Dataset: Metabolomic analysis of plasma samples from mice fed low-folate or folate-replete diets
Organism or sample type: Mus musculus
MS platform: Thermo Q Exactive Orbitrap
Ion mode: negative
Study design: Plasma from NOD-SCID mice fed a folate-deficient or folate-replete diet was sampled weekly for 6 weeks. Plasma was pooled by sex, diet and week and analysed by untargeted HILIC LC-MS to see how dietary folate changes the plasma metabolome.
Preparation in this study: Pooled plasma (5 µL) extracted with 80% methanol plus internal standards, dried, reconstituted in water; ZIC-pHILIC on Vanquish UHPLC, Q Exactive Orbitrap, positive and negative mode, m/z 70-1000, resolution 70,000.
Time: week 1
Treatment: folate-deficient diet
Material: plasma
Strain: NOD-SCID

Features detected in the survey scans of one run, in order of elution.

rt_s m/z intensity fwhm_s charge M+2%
537 384.120 3.8e4 23 - -
538 367.130 1.8e5 29 - -
538 152.996 1.5e5 10 - -
538 137.036 1.5e5 16 - -
538 190.018 1.3e5 9 - -
538 370.114 1.1e5 32 - -
538 152.044 9.6e4 14 - -
538 78.959 9.6e4 8 - -
538 118.080 7.5e4 9 - -
538 84.009 4.8e4 22 - -
538 367.291 4.7e4 22 - -
538 191.068 3.3e4 9 - -
539 162.077 1.3e5 23 - -
539 436.160 1.2e5 12 - -
539 161.009 1.1e5 18 - -
539 284.268 9.0e4 24 - -
539 167.108 4.5e4 9 - -
539 118.041 4.5e4 27 - -
539 144.111 4.1e4 12 - -
539 154.088 4.0e4 7 - -
540 283.114 3.8e5 9 - -
540 188.021 3.1e5 12 - -
540 334.127 2.6e5 22 - -
540 248.974 7.7e4 46 - -
540 316.126 7.1e4 8 - -
540 302.102 6.3e4 13 - -
540 205.036 6.1e4 12 - -
540 288.121 5.4e4 5 - -
540 299.026 5.3e4 9 - -
540 341.073 4.8e4 7 - -
540 124.041 4.5e4 17 - -
540 331.114 4.2e4 16 - -
542 352.094 3.0e5 10 - -
542 439.149 2.8e5 13 1 -
542 341.151 1.5e5 12 - -
542 212.066 1.4e5 13 - -
542 343.138 1.3e5 22 - -
542 167.058 1.2e5 38 - -
542 223.029 9.6e4 15 - -
542 138.020 8.3e4 309 - -
542 158.127 5.9e4 52 - -
542 295.228 4.4e4 10 - -
542 154.113 3.9e4 10 - -
542 93.046 3.8e4 10 - -
542 209.935 3.5e4 20 - -
542 340.126 3.3e4 10 - -
543 367.126 1.1e5 8 - -
543 188.104 8.1e4 6 - -
543 367.137 7.3e4 14 - -
543 245.115 5.7e4 16 - -
543 125.001 4.4e4 13 - -
544 92.048 3.5e5 10 - -
544 385.117 1.5e5 29 - -
544 143.072 1.1e5 255 - -
544 520.157 6.4e4 8 - -
544 74.991 4.9e4 44 - -
544 155.070 4.3e4 6 - -
544 198.050 3.9e4 8 - -
545 176.044 1.8e5 14 - -
545 125.018 1.6e5 12 - -
545 224.066 1.2e5 10 - -
545 83.014 1.2e5 5 - -
545 185.056 8.2e4 15 - -
545 102.028 7.5e4 20 - -
545 268.104 5.9e4 7 - -
545 116.973 5.1e4 14 - -
545 180.067 4.4e4 8 - -
545 320.008 3.6e4 9 - -
546 310.115 2.3e5 13 - -
546 463.094 2.0e5 16 - -
546 139.007 1.7e5 21 - -
546 217.021 1.4e5 13 - -
546 214.947 1.2e5 34 - -
546 217.809 6.3e4 7 - -
546 867.564 6.0e4 13 - -
546 276.997 4.9e4 16 - -
546 218.041 4.5e4 16 - -
546 807.017 4.2e4 7 - -
547 218.811 1.6e5 12 - -
547 73.030 1.4e5 29 - -
547 118.981 1.3e5 10 - -
547 255.823 1.1e5 10 - -
547 216.810 1.0e5 16 - -
547 72.993 1.0e5 27 - -
547 556.160 9.8e4 30 - -
547 219.809 8.1e4 12 - -
547 169.087 5.6e4 14 - -
547 166.058 4.5e4 39 - -
547 228.082 4.0e4 6 - -
549 174.829 2.8e5 13 - -
549 215.019 1.7e5 9 - -
549 176.826 1.3e5 12 - -
549 220.808 1.2e5 13 - -
549 278.982 8.6e4 22 - -
549 214.811 8.2e4 13 - -
549 261.060 6.7e4 8 - -
549 367.075 6.3e4 13 - -
549 217.016 5.9e4 10 - -
550 446.086 1.8e5 23 - -
550 83.014 1.8e5 10 - -
550 139.985 1.6e5 15 - -
550 205.053 1.6e5 25 - -
550 239.023 1.5e5 13 - -
550 153.017 1.4e5 13 - -
550 314.100 1.1e5 12 - -
550 401.077 1.1e5 8 - -
550 148.991 1.1e5 12 - -
550 257.820 1.1e5 9 - -
550 390.145 9.1e4 13 - -
550 218.807 8.4e4 15 - -
550 339.898 8.0e4 8 - -
550 303.922 7.1e4 6 - -
550 127.077 5.9e4 115 - -
550 553.163 5.3e4 20 - -
550 341.896 5.3e4 6 - -
550 215.093 4.4e4 68 - -
550 155.072 4.1e4 8 - -
550 335.063 3.9e4 8 - -
551 444.087 2.3e5 27 - -
551 149.046 1.9e5 14 - -
551 125.025 1.8e5 24 - -
551 141.017 1.5e5 13 - -
551 99.009 1.4e5 14 - -
551 173.832 8.8e4 13 - -
551 427.073 8.6e4 22 - -
551 269.088 7.3e4 13 - -
551 215.812 6.9e4 12 - -
551 127.021 6.6e4 10 - -
551 464.096 6.0e4 14 - -
551 462.097 5.8e4 17 - -
551 201.039 5.5e4 7 - -
551 91.778 5.0e4 31 - -
551 222.805 4.9e4 12 - -
551 247.064 4.3e4 14 - -
551 167.108 4.3e4 13 - -
551 141.005 4.3e4 5 - -
551 136.992 3.9e4 24 - -
551 873.609 3.7e4 19 - -
552 96.978 2.0e5 118 - -
552 118.981 1.4e5 7 - -
552 549.057 1.0e5 17 - -
552 171.835 9.8e4 8 - -
552 221.013 8.9e4 15 - -
552 307.085 7.8e4 16 - -
552 144.039 6.7e4 12 - -
552 135.045 5.8e4 12 - -
552 247.130 5.4e4 8 - -
552 215.120 4.3e4 15 - -
553 554.160 2.7e5 22 - -
553 139.007 2.3e5 7 - -
553 794.230 9.7e4 15 1 -
553 465.305 8.2e4 38 - -
553 633.135 7.5e4 12 - -
553 159.078 5.9e4 7 - -
553 334.106 5.7e4 8 - -
553 204.057 4.9e4 8 - -
553 285.027 4.9e4 16 - -
553 300.113 3.7e4 7 - -
553 473.240 3.5e4 15 - -
554 535.157 2.9e5 7 1 -
554 367.082 2.3e5 29 - -
554 227.065 1.3e5 10 - -
554 187.109 1.2e5 12 - -
554 227.104 1.1e5 12 - -
554 97.030 1.1e5 20 - -
554 261.055 1.1e5 9 - -
554 265.020 8.0e4 12 - -
554 331.125 7.5e4 8 - -
554 183.018 7.4e4 13 - -
554 219.171 5.0e4 45 - -
554 329.097 4.0e4 7 - -
555 239.065 2.9e5 9 - -
555 145.055 2.9e5 10 - -
555 203.021 2.8e5 9 - -
555 322.114 1.4e5 8 - -
555 145.015 1.2e5 9 - -
555 403.103 1.1e5 8 - -
555 145.054 1.1e5 10 - -
555 205.018 9.2e4 8 - -
555 280.926 7.5e4 9 - -
555 402.165 7.4e4 6 - -
555 534.161 7.0e4 7 - -
555 888.570 6.0e4 9 - -
555 523.061 5.2e4 9 - -
555 213.050 5.0e4 9 - -
555 232.083 4.9e4 6 - -
555 242.052 4.5e4 17 - -
555 457.168 4.3e4 8 - -
555 123.009 3.6e4 10 - -
557 181.029 3.8e5 13 - -
557 356.151 2.6e5 10 1 -
557 108.013 2.1e5 8 - -
557 187.073 1.6e5 10 - -
557 459.170 1.5e5 7 - -
557 495.164 1.4e5 9 - -
557 300.121 1.3e5 14 - -
557 145.109 1.2e5 15 - -
557 438.985 1.0e5 13 - -
557 371.072 6.5e4 6 - -
557 466.309 6.0e4 8 - -
557 145.081 5.8e4 10 - -
557 548.061 5.8e4 7 - -
557 213.077 4.4e4 47 - -
557 123.905 4.1e4 10 - -
557 930.658 3.6e4 8 - -
558 481.165 3.2e5 7 - -
558 360.012 2.9e5 17 - -
558 329.088 1.6e5 9 - -
558 288.076 1.5e5 9 - -
558 333.112 1.4e5 8 - -
558 385.093 1.1e5 8 - -
558 276.064 9.6e4 7 - -
558 231.099 8.9e4 17 - -
558 475.148 6.8e4 6 - -
558 503.146 6.3e4 9 - -
558 494.168 5.5e4 6 - -
558 184.062 5.1e4 32 - -
558 229.072 4.8e4 29 - -
558 201.077 4.3e4 13 - -
559 146.059 4.2e5 10 - -
559 382.049 4.1e5 12 1 -
559 319.028 3.5e5 8 - -
559 125.036 2.0e5 14 - -
559 124.001 1.9e5 15 - -
559 281.028 1.1e5 7 - -
559 95.976 9.3e4 7 - -
559 514.102 7.8e4 6 - -
559 181.966 5.0e4 7 - -
559 168.016 4.8e4 9 - -
559 177.092 4.3e4 9 - -
559 84.046 3.5e4 10 - -
560 109.041 3.5e5 12 - -
560 460.110 2.7e5 7 - -
560 202.073 2.3e5 8 - -
560 432.131 2.3e5 7 - -
560 458.127 1.5e5 8 - -
560 308.033 1.1e5 9 - -
560 166.018 7.1e4 14 - -
560 291.131 6.6e4 6 - -
560 126.056 5.1e4 28 - -
560 627.223 4.7e4 5 - -
560 120.070 4.6e4 57 - -
560 144.046 4.5e4 35 - -
560 307.068 4.3e4 13 - -
560 313.100 3.6e4 8 - -
561 286.061 2.8e5 10 - -
561 238.987 1.9e5 13 - -
561 439.056 1.8e5 9 - -
561 438.116 8.8e4 8 - -
561 123.969 7.9e4 13 - -
561 314.041 6.5e4 10 - -
561 434.125 5.9e4 10 - -
561 436.114 5.7e4 8 - -
561 454.093 5.3e4 6 - -
561 81.953 3.4e4 13 - -
562 335.096 3.2e5 27 - -
562 487.179 2.3e5 10 1 -
562 188.105 1.5e5 13 - -
562 492.121 1.1e5 13 - -
562 607.107 1.1e5 6 - -
562 185.082 8.4e4 17 - -
562 417.061 8.1e4 6 - -
562 175.025 7.7e4 16 - -
562 124.040 7.1e4 6 - -
562 264.161 6.8e4 7 - -
562 203.057 6.5e4 15 - -
562 101.072 5.1e4 10 - -
562 529.158 5.0e4 10 - -
562 822.581 3.9e4 36 - -
564 418.001 2.3e5 17 - -
564 250.145 6.7e4 77 - -
564 482.093 6.4e4 21 - -
564 433.039 6.3e4 8 - -
564 201.020 5.8e4 9 - -
564 867.565 4.6e4 88 - -
565 304.071 4.1e5 19 - -
565 221.801 3.0e5 88 - -
565 87.045 2.5e5 13 - -
565 486.023 2.1e5 16 - -
565 396.007 1.2e5 15 1 -
565 270.077 1.1e5 7 - -
565 793.049 8.5e4 13 - -
565 485.026 6.7e4 12 - -
565 378.090 6.4e4 17 - -
565 169.087 5.5e4 14 - -
565 166.052 4.3e4 29 - -
565 297.244 4.1e4 13 - -
565 299.026 3.7e4 13 - -
565 169.124 3.6e4 104 - -
565 82.030 3.2e4 17 - -
566 259.013 1.4e5 29 - -
566 182.965 1.1e5 56 - -
566 259.058 8.4e4 12 - -
566 218.067 8.2e4 12 - -
566 187.062 7.2e4 66 - -
566 374.037 7.1e4 10 - -
566 153.092 4.2e4 33 - -
566 381.111 3.4e4 8 - -
566 269.213 3.3e4 86 - -
567 521.034 3.5e5 13 1 21
567 771.069 2.0e5 10 - -
567 749.087 1.8e5 9 1 38
567 543.017 1.6e5 16 - -
567 842.562 1.4e5 70 - -
567 379.083 1.4e5 16 - -
567 408.045 7.5e4 14 - -
567 411.985 6.8e4 15 - -
567 311.110 6.4e4 16 - -
567 95.025 5.8e4 17 - -
567 876.097 5.6e4 6 - -
567 404.106 4.3e4 22 - -
567 144.111 3.3e4 28 - -
567 809.021 3.3e4 7 - -
568 624.069 2.5e5 10 1 27
568 646.051 1.5e5 10 - -
568 874.102 1.4e5 8 - -
568 896.082 8.1e4 12 1 55
568 124.022 7.1e4 15 - -
568 461.157 7.0e4 8 - -
568 585.126 6.0e4 12 - -
568 336.142 5.6e4 9 - -
568 999.115 5.2e4 8 - -
568 487.024 5.2e4 14 - -
568 155.072 4.0e4 84 - -
568 613.124 4.0e4 13 - -
568 174.099 3.8e4 12 - -
568 648.047 3.7e4 8 - -
568 305.075 3.6e4 15 - -
569 377.087 3.9e5 17 - -
569 251.018 1.7e5 12 - -
569 396.020 8.5e4 10 - -
569 866.561 8.4e4 118 - -
569 257.078 7.1e4 9 - -
569 183.103 5.2e4 42 - -
569 773.064 5.1e4 9 - -
569 357.940 4.6e4 20 - -
569 289.003 3.5e4 12 - -
571 113.036 2.7e5 13 - -
571 125.005 2.4e5 17 - -
571 173.046 1.8e5 46 - -
571 115.004 1.0e5 16 - -
571 123.991 7.8e4 8 - -
571 284.268 6.0e4 129 - -
571 537.007 4.3e4 13 - -
571 113.061 3.9e4 67 - -
572 286.978 1.8e5 19 - -
572 245.013 1.5e5 14 - -
572 668.033 7.2e4 8 - -
572 227.794 6.8e4 76 - -
572 299.970 6.3e4 20 - -
572 227.093 4.3e4 36 - -
572 176.827 3.5e4 13 - -
573 401.947 1.5e5 16 1 -
573 243.018 1.2e5 8 - -
573 266.088 8.6e4 13 - -
573 174.829 7.1e4 15 - -
573 409.100 5.1e4 13 - -
573 243.147 4.2e4 23 - -
573 433.976 4.1e4 16 - -
573 478.927 3.3e4 7 - -
573 94.993 3.3e4 23 - -
574 168.837 2.5e5 15 - -
574 479.925 8.9e4 16 - -
574 419.958 8.5e4 14 - -
574 391.104 7.5e4 10 - -
574 298.973 6.4e4 19 - -
574 170.083 5.0e4 40 - -
574 363.092 3.5e4 13 - -
575 225.796 2.6e5 80 - -
575 172.830 1.6e5 14 - -
575 222.044 1.6e5 12 - -
575 267.073 9.0e4 14 - -
575 564.999 7.3e4 16 - -
575 146.025 6.3e4 225 - -
575 310.997 6.1e4 13 - -
575 293.082 5.7e4 13 - -
575 189.077 5.1e4 46 - -
575 400.951 3.2e4 7 - -
576 170.834 3.4e5 16 - -
576 164.000 1.6e5 16 - -
576 220.808 1.3e5 13 - -
576 278.043 1.1e5 15 - -
576 202.120 9.3e4 19 - -
576 170.046 6.6e4 15 - -
576 218.807 5.9e4 13 - -
576 219.809 5.4e4 15 - -
576 214.811 5.0e4 18 - -
576 206.011 4.9e4 23 - -
576 314.041 4.8e4 9 - -
576 215.812 4.6e4 14 - -
576 153.029 4.5e4 8 - -
578 453.928 7.5e4 18 - -
578 269.965 5.3e4 9 - -
578 222.805 3.6e4 14 - -
578 218.011 3.3e4 11 - -
579 218.812 1.0e5 15 - -
579 116.929 8.1e4 34 - -
579 313.052 7.4e4 14 - -
579 342.099 4.3e4 7 - -
579 207.037 3.3e4 11 - -
